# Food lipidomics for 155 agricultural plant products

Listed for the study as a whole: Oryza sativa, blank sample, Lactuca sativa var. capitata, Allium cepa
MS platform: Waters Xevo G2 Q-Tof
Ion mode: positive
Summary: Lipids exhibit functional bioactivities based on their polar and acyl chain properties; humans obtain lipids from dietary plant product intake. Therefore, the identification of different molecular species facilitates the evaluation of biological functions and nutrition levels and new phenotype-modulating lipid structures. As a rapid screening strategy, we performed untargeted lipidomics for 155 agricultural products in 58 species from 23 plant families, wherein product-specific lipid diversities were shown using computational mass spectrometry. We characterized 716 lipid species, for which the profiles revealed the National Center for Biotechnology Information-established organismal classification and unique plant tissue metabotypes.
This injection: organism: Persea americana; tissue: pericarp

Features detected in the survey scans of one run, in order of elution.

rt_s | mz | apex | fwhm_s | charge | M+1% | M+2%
704 | 436.3375 | 4.3e2 | 2 | - | - | -
704 | 413.2655 | 4.4e2 | 3 | - | - | -
704 | 1197.1276 | 1.3e3 | 8 | 1 | 39 | -
704 | 149.0241 | 9.3e2 | 6 | - | - | -
704 | 846.7568 | 4.7e2 | 2 | - | - | -
705 | 444.4081 | 5.8e2 | 3 | - | - | -
705 | 111.0958 | 5.3e2 | 2 | - | - | -
705 | 441.3042 | 4.7e2 | 3 | - | - | -
705 | 1195.1226 | 2.4e3 | 7 | - | - | -
705 | 848.7631 | 6.4e2 | 2 | - | - | -
705 | 874.7766 | 5.6e2 | 2 | - | - | -
705 | 1019.9659 | 5.9e2 | 3 | - | - | -
705 | 111.0892 | 4.5e2 | 3 | - | - | -
705 | 808.7331 | 4.4e2 | 2 | - | - | -
705 | 822.7686 | 4.3e2 | 2 | - | - | -
705 | 477.3685 | 9.7e2 | 6 | - | - | -
705 | 171.1470 | 8.0e2 | 3 | - | - | -
706 | 1021.8922 | 9.9e2 | 1 | - | - | -
706 | 449.3352 | 6.5e2 | 3 | - | - | -
706 | 118.0790 | 7.4e2 | 2 | - | - | -
706 | 478.3843 | 4.6e2 | 1 | - | - | -
706 | 449.3455 | 7.4e2 | 4 | - | - | -
706 | 279.1588 | 7.3e2 | 3 | - | - | -
706 | 405.3065 | 5.2e2 | 3 | - | - | -
706 | 421.3261 | 5.1e2 | 4 | - | - | -
706 | 182.1874 | 5.6e2 | 3 | - | - | -
706 | 876.8167 | 5.2e2 | 4 | - | - | -
706 | 142.1213 | 4.7e2 | 3 | - | - | -
707 | 107.9661 | 5.2e2 | 2 | - | - | -
707 | 890.8949 | 5.1e2 | 5 | - | - | -
707 | 399.3460 | 2.1e3 | 47 | - | - | -
707 | 478.3663 | 6.1e2 | 2 | - | - | -
707 | 1197.1650 | 5.6e2 | 2 | - | - | -
707 | 111.0908 | 5.3e2 | 2 | - | - | -
707 | 142.9369 | 4.8e2 | 5 | - | - | -
707 | 190.9563 | 1.3e3 | 8 | - | - | -
707 | 171.1328 | 4.9e2 | 5 | - | - | -
707 | 156.1409 | 4.8e2 | 2 | - | - | -
709 | 848.7720 | 4.6e2 | 1 | - | - | -
709 | 478.3793 | 6.8e2 | 3 | - | - | -
709 | 116.1048 | 4.6e2 | 3 | - | - | -
709 | 427.3756 | 1.2e3 | 5 | - | - | -
709 | 421.3240 | 6.9e2 | 6 | - | - | -
710 | 190.9599 | 1.3e3 | 6 | - | - | -
710 | 102.0917 | 6.5e2 | 5 | - | - | -
710 | 876.7902 | 6.9e2 | 6 | - | - | -
710 | 478.3574 | 4.5e2 | 2 | - | - | -
710 | 822.7443 | 4.4e2 | 2 | - | - | -
710 | 420.3193 | 2.1e3 | 15 | - | - | -
710 | 279.1625 | 8.5e2 | 4 | - | - | -
710 | 1042.9995 | 5.8e2 | 3 | - | - | -
710 | 226.1793 | 5.1e2 | 2 | - | - | -
711 | 450.3634 | 6.0e2 | 5 | - | - | -
711 | 478.3889 | 5.3e2 | 3 | - | - | -
711 | 433.3251 | 7.2e2 | 3 | - | - | -
711 | 477.3740 | 8.3e2 | 4 | - | - | -
711 | 129.1027 | 1.8e3 | 3 | - | - | -
711 | 190.9574 | 1.8e3 | 12 | - | - | -
711 | 449.3385 | 7.2e2 | 3 | - | - | -
712 | 171.1491 | 8.8e2 | 5 | - | - | -
712 | 111.0924 | 5.4e2 | 5 | - | - | -
712 | 420.3169 | 2.2e3 | 3 | - | - | -
712 | 824.7773 | 5.3e2 | 2 | - | - | -
712 | 1083.9985 | 4.7e2 | 2 | - | - | -
712 | 125.1062 | 4.3e2 | 2 | - | - | -
713 | 457.4050 | 5.5e2 | 3 | - | - | -
713 | 124.0743 | 4.6e2 | 5 | - | - | -
713 | 149.0240 | 1.0e3 | 11 | - | - | -
713 | 848.7611 | 5.6e2 | 4 | - | - | -
713 | 851.7868 | 4.7e2 | 4 | - | - | -
713 | 413.2659 | 6.1e2 | 9 | - | - | -
713 | 384.3511 | 5.1e2 | 3 | - | - | -
713 | 874.7759 | 4.8e2 | 3 | 1 | 71 | -
714 | 979.9419 | 5.8e2 | 1 | - | - | -
714 | 251.1859 | 4.7e2 | 4 | - | - | -
714 | 449.3434 | 4.5e2 | 2 | - | - | -
714 | 128.1066 | 7.8e2 | 4 | - | - | -
714 | 848.7752 | 7.6e2 | 2 | - | - | -
714 | 156.1128 | 4.6e2 | 2 | - | - | -
714 | 485.4273 | 4.6e2 | 3 | - | - | -
715 | 392.2871 | 1.9e3 | 22 | - | - | -
715 | 1043.9777 | 1.2e3 | 8 | - | - | -
715 | 477.3725 | 7.5e2 | 3 | - | - | -
715 | 199.1708 | 5.3e2 | 6 | - | - | -
715 | 293.1690 | 4.7e2 | 2 | - | - | -
715 | 441.2977 | 6.9e2 | 9 | - | - | -
715 | 421.3197 | 5.2e2 | 2 | - | - | -
715 | 182.1899 | 4.9e2 | 8 | - | - | -
715 | 139.0457 | 4.7e2 | 6 | - | - | -
715 | 416.3736 | 4.6e2 | 4 | - | - | -
716 | 420.3228 | 1.6e3 | 2 | - | - | -
716 | 427.3803 | 1.2e3 | 7 | - | - | -
716 | 449.3361 | 7.0e2 | 2 | - | - | -
716 | 504.3205 | 4.8e2 | 5 | - | - | -
716 | 384.3383 | 7.6e2 | 3 | - | - | -
716 | 450.3643 | 5.7e2 | 2 | - | - | -
716 | 850.7881 | 4.8e2 | 4 | - | - | -
716 | 190.9617 | 9.7e2 | 2 | - | - | -
716 | 1031.9594 | 7.8e2 | 1 | - | - | -
717 | 850.8105 | 8.8e2 | 1 | - | - | -
717 | 164.9199 | 4.8e2 | 4 | - | - | -
717 | 111.0915 | 6.5e2 | 4 | - | - | -
718 | 427.3716 | 1.1e3 | 3 | - | - | -
718 | 251.1866 | 4.7e2 | 3 | - | - | -
718 | 228.1935 | 1.9e3 | 3 | - | - | -
718 | 441.2889 | 5.1e2 | 3 | - | - | -
719 | 171.1514 | 1.1e3 | 3 | - | - | -
719 | 458.4159 | 5.1e2 | 2 | - | - | -
719 | 877.8012 | 4.7e2 | 3 | - | - | -
719 | 405.2550 | 9.7e2 | 2 | - | - | -
719 | 421.3189 | 4.4e2 | 2 | - | - | -
719 | 421.3262 | 8.5e2 | 7 | - | - | -
719 | 874.7693 | 4.3e2 | 3 | - | - | -
719 | 1004.9564 | 2.0e3 | 6 | 1 | 67 | -
719 | 279.1604 | 1.0e3 | 7 | 1 | 27 | -
719 | 102.0936 | 5.1e2 | 4 | - | - | -
720 | 478.3825 | 6.5e2 | 3 | - | - | -
720 | 875.7859 | 4.7e2 | 4 | - | - | -
720 | 1073.0166 | 5.5e2 | 2 | - | - | -
720 | 157.0881 | 5.2e2 | 1 | - | - | -
720 | 477.3662 | 7.8e2 | 4 | - | - | -
720 | 1071.9990 | 6.0e2 | 2 | - | - | -
720 | 116.1088 | 5.1e2 | 4 | - | - | -
720 | 107.9689 | 4.4e2 | 5 | - | - | -
721 | 519.2989 | 4.3e2 | 4 | - | - | -
721 | 517.2868 | 6.2e2 | 3 | - | - | -
721 | 116.1064 | 5.2e2 | 5 | - | - | -
721 | 874.7867 | 4.6e2 | 3 | - | - | -
721 | 441.2991 | 6.2e2 | 2 | - | - | -
721 | 164.9190 | 4.9e2 | 3 | - | - | -
721 | 1031.9737 | 2.7e3 | 7 | 1 | 43 | -
722 | 188.9590 | 1.3e3 | 7 | - | - | -
722 | 1072.0168 | 5.2e2 | 3 | - | - | -
722 | 199.1715 | 5.0e2 | 1 | - | - | -
722 | 1072.9989 | 6.2e2 | 3 | - | - | -
723 | 384.3383 | 5.1e2 | 2 | - | - | -
723 | 441.2999 | 9.2e2 | 2 | - | - | -
723 | 251.1925 | 5.3e2 | 1 | - | - | -
724 | 427.3784 | 1.4e3 | 16 | - | - | -
724 | 142.9390 | 6.2e2 | 2 | - | - | -
724 | 149.0213 | 5.9e2 | 3 | - | - | -
724 | 875.7998 | 5.3e2 | 2 | - | - | -
724 | 182.1916 | 5.3e2 | 3 | - | - | -
724 | 1005.9546 | 4.3e2 | 2 | - | - | -
724 | 195.1261 | 1.0e3 | 2 | - | - | -
724 | 876.7999 | 9.2e2 | 3 | - | - | -
724 | 102.0907 | 9.0e2 | 10 | - | - | -
724 | 848.7715 | 5.7e2 | 8 | - | - | -
724 | 327.0807 | 4.4e2 | 3 | - | - | -
725 | 195.1214 | 5.6e2 | 2 | - | - | -
725 | 1071.9793 | 5.2e2 | 2 | - | - | -
725 | 371.0957 | 4.9e2 | 3 | - | - | -
725 | 522.2087 | 6.7e2 | 2 | - | - | -
725 | 1022.9800 | 5.2e2 | 3 | - | - | -
725 | 1023.9451 | 4.7e2 | 3 | - | - | -
725 | 400.3504 | 7.2e2 | 2 | - | - | -
726 | 420.3185 | 2.3e3 | 33 | - | - | -
726 | 103.1075 | 6.0e2 | 3 | - | - | -
726 | 1072.0086 | 5.2e2 | 1 | - | - | -
726 | 156.1113 | 4.8e2 | 2 | - | - | -
726 | 399.3515 | 1.6e3 | 3 | - | - | -
726 | 1022.9609 | 7.4e2 | 7 | - | - | -
726 | 421.3291 | 4.8e2 | 1 | - | - | -
726 | 441.3002 | 5.0e2 | 2 | 1 | 44 | -
726 | 116.1086 | 4.9e2 | 3 | - | - | -
727 | 477.3703 | 7.4e2 | 3 | - | - | -
727 | 171.1512 | 8.0e2 | 5 | - | - | -
727 | 188.9575 | 2.0e3 | 11 | - | - | -
727 | 849.7743 | 7.7e2 | 3 | - | - | -
727 | 128.1069 | 6.2e2 | 4 | - | - | -
727 | 444.4049 | 4.4e2 | 3 | - | - | -
728 | 190.9589 | 1.2e3 | 8 | - | - | -
728 | 902.8345 | 6.9e2 | 2 | - | - | -
728 | 149.0296 | 5.9e2 | 3 | - | - | -
728 | 156.1371 | 5.4e2 | 2 | - | - | -
728 | 1023.9592 | 8.5e2 | 3 | - | - | -
728 | 309.2277 | 4.8e2 | 3 | - | - | -
729 | 874.7842 | 5.9e2 | 2 | - | - | -
729 | 125.1089 | 9.5e2 | 2 | - | - | -
729 | 441.2911 | 6.6e2 | 3 | - | - | -
729 | 107.9692 | 4.3e2 | 2 | - | - | -
729 | 416.3724 | 6.2e2 | 1 | - | - | -
729 | 142.9371 | 4.5e2 | 2 | - | - | -
730 | 449.3404 | 7.2e2 | 6 | - | - | -
730 | 1030.9851 | 5.7e2 | 1 | - | - | -
730 | 116.1077 | 5.5e2 | 3 | - | - | -
730 | 371.0961 | 5.0e2 | 2 | - | - | -
730 | 422.3235 | 4.5e2 | 2 | - | - | -
730 | 392.2850 | 1.4e3 | 1 | 1 | 25 | -
730 | 441.2983 | 8.0e2 | 2 | - | - | -
730 | 251.1867 | 4.8e2 | 3 | - | - | -
731 | 279.1583 | 6.6e2 | 3 | - | - | -
731 | 190.9598 | 1.1e3 | 3 | - | - | -
731 | 444.4033 | 6.2e2 | 3 | - | - | -
731 | 400.3468 | 5.8e2 | 5 | - | - | -
731 | 877.8093 | 4.3e2 | 3 | - | - | -
732 | 1196.0145 | 5.6e2 | 1 | - | - | -
732 | 851.7628 | 5.0e2 | 1 | - | - | -
732 | 416.3810 | 4.8e2 | 2 | - | - | -
732 | 116.1072 | 7.1e2 | 1 | - | - | -
732 | 118.0867 | 1.2e3 | 21 | - | - | -
732 | 102.0943 | 8.9e2 | 5 | - | - | -
732 | 517.2904 | 6.4e2 | 2 | - | - | -
733 | 400.3507 | 6.3e2 | 2 | - | - | -
733 | 392.2868 | 2.1e3 | 30 | - | - | -
733 | 876.8025 | 9.5e2 | 5 | - | - | -
734 | 444.4133 | 4.4e2 | 3 | - | - | -
734 | 449.3381 | 6.9e2 | 4 | - | - | -
734 | 164.9194 | 5.4e2 | 3 | - | - | -
734 | 877.7910 | 7.9e2 | 1 | - | - | -
734 | 128.1092 | 5.6e2 | 4 | - | - | -
734 | 517.3138 | 5.0e2 | 2 | - | - | -
734 | 182.1900 | 4.5e2 | 1 | - | - | -
734 | 116.1047 | 6.8e2 | 4 | - | - | -
735 | 228.1940 | 2.4e3 | 7 | - | - | -
735 | 477.3683 | 8.6e2 | 5 | - | - | -
735 | 808.7401 | 5.5e2 | 4 | - | - | -
735 | 444.4068 | 4.7e2 | 2 | - | - | -
735 | 441.2963 | 8.3e2 | 2 | - | - | -
735 | 244.1885 | 5.0e2 | 2 | - | - | -
735 | 199.1699 | 4.4e2 | 7 | - | - | -
735 | 190.9570 | 1.4e3 | 9 | - | - | -
735 | 848.7671 | 6.8e2 | 3 | - | - | -
735 | 171.1545 | 5.7e2 | 4 | - | - | -
736 | 279.1562 | 8.2e2 | 5 | - | - | -
736 | 122.1257 | 5.0e2 | 2 | - | - | -
736 | 142.9372 | 4.8e2 | 9 | - | - | -
736 | 327.0786 | 4.3e2 | 2 | - | - | -
736 | 427.3792 | 1.4e3 | 10 | - | - | -
736 | 279.1618 | 8.9e2 | 10 | 1 | 24 | -
736 | 421.3272 | 6.2e2 | 2 | - | - | -
736 | 195.1245 | 5.9e2 | 2 | - | - | -
736 | 902.8067 | 5.7e2 | 3 | - | - | -
737 | 399.3464 | 1.8e3 | 8 | 1 | 24 | -
737 | 876.7831 | 6.2e2 | 5 | - | - | -
737 | 405.2656 | 5.7e2 | 3 | - | - | -
737 | 875.7709 | 4.7e2 | 2 | - | - | -
737 | 129.0647 | 4.5e2 | 4 | - | - | -
737 | 139.0427 | 4.3e2 | 5 | - | - | -
738 | 149.0232 | 9.9e2 | 11 | - | - | -
738 | 413.2647 | 5.8e2 | 5 | - | - | -
738 | 164.9597 | 5.0e2 | 3 | - | - | -
738 | 444.4032 | 6.8e2 | 1 | - | - | -
739 | 151.0965 | 4.3e2 | 2 | - | - | -
739 | 1018.9740 | 6.9e2 | 3 | - | - | -
739 | 183.1013 | 4.8e2 | 2 | - | - | -
739 | 478.3927 | 4.6e2 | 2 | - | - | -
739 | 478.3714 | 6.9e2 | 4 | - | - | -
740 | 445.1180 | 5.0e2 | 2 | - | - | -
740 | 171.1552 | 4.8e2 | 3 | - | - | -
740 | 1044.9724 | 1.1e3 | 1 | - | - | -
740 | 824.7884 | 4.7e2 | 1 | - | - | -
741 | 877.7975 | 5.7e2 | 2 | - | - | -
741 | 149.0233 | 1.2e3 | 4 | - | - | -
741 | 449.3342 | 7.0e2 | 2 | - | - | -
741 | 876.7848 | 5.0e2 | 2 | - | - | -
742 | 1018.9882 | 1.0e3 | 2 | - | - | -
742 | 1045.9757 | 6.3e2 | 2 | 1 | 63 | -
742 | 107.9665 | 5.9e2 | 3 | - | - | -
742 | 103.1124 | 8.4e2 | 8 | - | - | -
742 | 421.3312 | 5.7e2 | 3 | - | - | -
742 | 517.2906 | 5.5e2 | 4 | - | - | -
742 | 293.1726 | 4.4e2 | 3 | - | - | -
742 | 199.1723 | 6.1e2 | 2 | - | - | -
743 | 450.3561 | 8.9e2 | 8 | - | - | -
743 | 116.1063 | 6.1e2 | 2 | - | - | -
743 | 421.3222 | 5.2e2 | 2 | - | - | -
743 | 519.2995 | 5.1e2 | 5 | - | - | -
743 | 149.9313 | 1.7e3 | 18 | - | - | -
743 | 1047.0088 | 8.6e2 | 3 | - | - | -
743 | 851.7820 | 5.1e2 | 1 | - | - | -
744 | 121.1226 | 2.1e3 | 47 | - | - | -
744 | 399.3427 | 1.7e3 | 3 | 1 | 28 | -
744 | 1019.9795 | 7.7e2 | 3 | 1 | 43 | -
744 | 416.3704 | 7.0e2 | 2 | - | - | -
744 | 849.7443 | 5.4e2 | 2 | - | - | -
744 | 124.0765 | 4.6e2 | 2 | - | - | -
744 | 1045.9861 | 1.2e3 | 4 | - | - | -
744 | 478.3799 | 6.1e2 | 4 | - | - | -
744 | 190.9603 | 1.1e3 | 3 | - | - | -
745 | 1087.0282 | 7.0e2 | 2 | - | - | -
745 | 128.1021 | 4.4e2 | 2 | - | - | -
745 | 226.1788 | 8.3e2 | 2 | - | - | -
745 | 421.3173 | 6.1e2 | 2 | - | - | -
745 | 517.2984 | 5.6e2 | 2 | - | - | -
745 | 485.4318 | 4.4e2 | 4 | - | - | -
745 | 405.2666 | 4.4e2 | 3 | - | - | -
745 | 851.7683 | 4.3e2 | 2 | - | - | -
745 | 129.1015 | 1.4e3 | 4 | - | - | -
745 | 449.3436 | 5.6e2 | 6 | - | - | -
745 | 442.3092 | 4.7e2 | 2 | - | - | -
746 | 129.1042 | 1.2e3 | 4 | - | - | -
746 | 400.3498 | 4.8e2 | 2 | - | - | -
746 | 477.3692 | 7.1e2 | 4 | - | - | -
746 | 393.2847 | 5.2e2 | 3 | - | - | -
746 | 384.3539 | 4.6e2 | 3 | - | - | -
746 | 1044.9913 | 2.1e3 | 8 | - | - | -
746 | 428.3798 | 4.5e2 | 6 | - | - | -
747 | 1087.0354 | 6.6e2 | 1 | - | - | -
747 | 441.2981 | 6.8e2 | 5 | - | - | -
747 | 427.3767 | 1.3e3 | 7 | - | - | -
747 | 478.3779 | 8.0e2 | 3 | 1 | 50 | -
747 | 279.1565 | 7.4e2 | 3 | - | - | -
747 | 444.3972 | 6.0e2 | 3 | - | - | -
747 | 338.3393 | 6.0e2 | 2 | - | - | -
747 | 874.7949 | 4.4e2 | 2 | - | - | -
747 | 392.2959 | 1.1e3 | 4 | - | - | -
747 | 164.9244 | 5.6e2 | 3 | - | - | -
748 | 392.2797 | 1.4e3 | 4 | - | - | -
748 | 149.9365 | 1.2e3 | 2 | - | - | -
748 | 433.3232 | 6.9e2 | 3 | - | - | -
748 | 399.3441 | 2.1e3 | 3 | - | - | -
748 | 1045.9964 | 1.1e3 | 3 | - | - | -
749 | 413.2697 | 4.9e2 | 1 | - | - | -
749 | 156.1124 | 7.5e2 | 2 | - | - | -
749 | 477.3701 | 7.2e2 | 3 | - | - | -
749 | 156.1391 | 5.3e2 | 3 | - | - | -
749 | 902.7978 | 5.4e2 | 1 | - | - | -
750 | 421.3243 | 9.7e2 | 3 | - | - | -
750 | 450.3528 | 1.0e3 | 2 | - | - | -
750 | 400.3456 | 7.7e2 | 4 | - | - | -
750 | 504.3210 | 4.3e2 | 6 | - | - | -
750 | 111.0949 | 4.5e2 | 3 | - | - | -
751 | 128.1086 | 8.1e2 | 4 | - | - | -
751 | 157.0860 | 5.7e2 | 3 | - | - | -
751 | 166.9555 | 4.4e2 | 2 | - | - | -
751 | 228.1960 | 2.4e3 | 36 | - | - | -
751 | 486.4401 | 5.8e2 | 2 | - | - | -
751 | 478.3957 | 5.4e2 | 3 | - | - | -
751 | 422.2934 | 4.6e2 | 2 | - | - | -
752 | 188.9565 | 1.5e3 | 6 | - | - | -
752 | 102.0912 | 6.3e2 | 2 | - | - | -
752 | 151.0968 | 4.9e2 | 1 | - | - | -
752 | 116.1093 | 6.7e2 | 2 | - | - | -
752 | 478.3830 | 5.3e2 | 2 | - | - | -
753 | 399.3451 | 2.0e3 | 9 | 1 | 27 | -
753 | 420.3197 | 1.9e3 | 11 | 1 | 25 | -
753 | 824.7670 | 4.9e2 | 2 | - | - | -
753 | 279.1597 | 1.0e3 | 4 | - | - | -
753 | 195.1244 | 6.1e2 | 4 | - | - | -
753 | 850.7592 | 5.0e2 | 3 | - | - | -
753 | 444.4005 | 4.8e2 | 3 | - | - | -
753 | 450.3641 | 8.5e2 | 4 | - | - | -
753 | 877.8071 | 5.5e2 | 2 | 1 | 36 | -
753 | 149.0209 | 6.9e2 | 2 | - | - | -
753 | 413.2583 | 4.5e2 | 3 | - | - | -
754 | 116.1070 | 7.7e2 | 8 | - | - | -
754 | 111.0916 | 8.7e2 | 2 | - | - | -
754 | 107.9681 | 4.7e2 | 2 | - | - | -
754 | 338.3433 | 5.1e2 | 4 | - | - | -
754 | 517.2942 | 5.6e2 | 3 | - | - | -
754 | 876.8027 | 5.3e2 | 2 | - | - | -
755 | 902.8198 | 4.3e2 | 1 | - | - | -
755 | 171.1497 | 1.0e3 | 3 | - | - | -
755 | 444.4082 | 5.3e2 | 4 | - | - | -
756 | 103.1121 | 1.0e3 | 8 | - | - | -
756 | 128.1059 | 7.1e2 | 4 | - | - | -
756 | 100.0731 | 7.1e2 | 1 | - | - | -
756 | 338.3387 | 5.9e2 | 4 | - | - | -
756 | 519.2961 | 5.6e2 | 3 | - | - | -
756 | 156.1401 | 4.4e2 | 4 | - | - | -
756 | 848.7715 | 4.4e2 | 3 | - | - | -
757 | 420.3058 | 9.5e2 | 3 | - | - | -
757 | 182.1895 | 4.3e2 | 2 | - | - | -
757 | 441.2974 | 8.2e2 | 5 | - | - | -
757 | 107.9641 | 4.4e2 | 2 | - | - | -
758 | 876.7976 | 6.4e2 | 2 | - | - | -
758 | 226.1829 | 6.2e2 | 2 | - | - | -
758 | 413.2639 | 6.5e2 | 5 | - | - | -
758 | 517.2997 | 4.4e2 | 2 | - | - | -
758 | 190.9553 | 1.5e3 | 6 | - | - | -
758 | 171.1296 | 5.7e2 | 2 | - | - | -
758 | 445.1236 | 4.3e2 | 4 | - | - | -
759 | 131.0724 | 4.9e2 | 2 | - | - | -
759 | 449.3369 | 4.5e2 | 2 | - | - | -
760 | 427.3772 | 1.0e3 | 4 | - | - | -
760 | 111.0908 | 8.3e2 | 3 | - | - | -
760 | 441.3114 | 4.6e2 | 1 | - | - | -
761 | 171.1341 | 5.8e2 | 2 | - | - | -
761 | 421.3164 | 4.6e2 | 5 | - | - | -
761 | 519.2929 | 4.4e2 | 2 | - | - | -
762 | 450.3464 | 8.1e2 | 2 | - | - | -
762 | 477.3700 | 4.8e2 | 5 | - | - | -
762 | 128.1096 | 4.7e2 | 2 | - | - | -
762 | 413.2658 | 6.6e2 | 3 | - | - | -
762 | 149.0267 | 6.6e2 | 4 | - | - | -
762 | 129.0985 | 7.8e2 | 3 | - | - | -
762 | 114.0956 | 8.1e2 | 2 | - | - | -
763 | 102.0894 | 6.1e2 | 2 | - | - | -
763 | 262.8877 | 5.8e2 | 2 | - | - | -
763 | 251.1857 | 5.3e2 | 4 | - | - | -
763 | 128.1068 | 8.1e2 | 3 | - | - | -
763 | 279.1589 | 4.4e2 | 5 | - | - | -
763 | 171.1486 | 8.0e2 | 9 | - | - | -
764 | 392.2853 | 9.8e2 | 3 | - | - | -
764 | 420.3179 | 1.2e3 | 2 | - | - | -
765 | 517.2928 | 5.8e2 | 5 | - | - | -
765 | 519.2882 | 7.0e2 | 3 | - | - | -
765 | 185.1211 | 4.5e2 | 2 | - | - | -
766 | 262.8901 | 7.0e2 | 2 | - | - | -
